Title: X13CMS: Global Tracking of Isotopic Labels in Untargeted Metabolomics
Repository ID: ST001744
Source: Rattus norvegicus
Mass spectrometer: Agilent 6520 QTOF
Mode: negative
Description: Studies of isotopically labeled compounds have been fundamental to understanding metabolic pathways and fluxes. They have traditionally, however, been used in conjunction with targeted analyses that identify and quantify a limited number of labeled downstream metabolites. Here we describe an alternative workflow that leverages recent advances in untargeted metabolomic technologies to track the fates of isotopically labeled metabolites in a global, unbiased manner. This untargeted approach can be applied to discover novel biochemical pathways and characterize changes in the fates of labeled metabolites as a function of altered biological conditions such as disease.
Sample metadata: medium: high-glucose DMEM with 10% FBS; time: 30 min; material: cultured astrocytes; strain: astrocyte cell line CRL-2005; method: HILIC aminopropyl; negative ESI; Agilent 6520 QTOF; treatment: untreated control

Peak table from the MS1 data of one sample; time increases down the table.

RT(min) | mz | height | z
4.50 | 421.311 | 3.4e3 | -
4.52 | 883.524 | 5.6e3 | -
4.52 | 226.017 | 2.4e3 | -
4.53 | 226.083 | 5.2e3 | -
4.53 | 539.498 | 4.9e3 | -
4.53 | 173.989 | 3.2e3 | -
4.55 | 339.207 | 3.9e3 | -
4.56 | 264.097 | 3.5e3 | -
4.56 | 220.076 | 3.1e3 | -
4.58 | 352.220 | 8.1e3 | -
4.58 | 886.542 | 4.1e3 | -
4.58 | 300.197 | 2.4e3 | -
4.59 | 351.123 | 3.1e3 | -
4.61 | 481.313 | 4.5e3 | -
4.61 | 332.016 | 2.5e3 | -
4.63 | 511.467 | 1.1e4 | 1
4.63 | 144.991 | 1.1e4 | -
4.63 | 277.212 | 2.5e3 | -
4.64 | 156.999 | 4.3e3 | -
4.66 | 194.986 | 2.4e3 | -
4.67 | 337.231 | 7.0e3 | -
4.67 | 467.299 | 3.4e3 | -
4.69 | 233.069 | 5.3e3 | -
4.69 | 353.212 | 4.7e3 | -
4.69 | 245.084 | 2.9e3 | -
4.72 | 286.103 | 4.7e3 | -
4.74 | 223.079 | 7.0e3 | -
4.75 | 407.296 | 7.9e3 | -
4.77 | 349.221 | 3.1e3 | -
4.80 | 152.063 | 7.6e3 | -
4.80 | 245.090 | 2.8e3 | -
4.80 | 264.093 | 2.6e3 | -
4.81 | 297.241 | 6.4e3 | -
4.81 | 269.129 | 6.1e3 | -
4.81 | 325.073 | 2.6e3 | -
4.81 | 859.522 | 2.4e3 | -
4.86 | 887.551 | 3.4e3 | -
4.88 | 245.026 | 5.0e3 | -
4.88 | 233.074 | 4.2e3 | -
4.89 | 269.126 | 6.5e3 | -
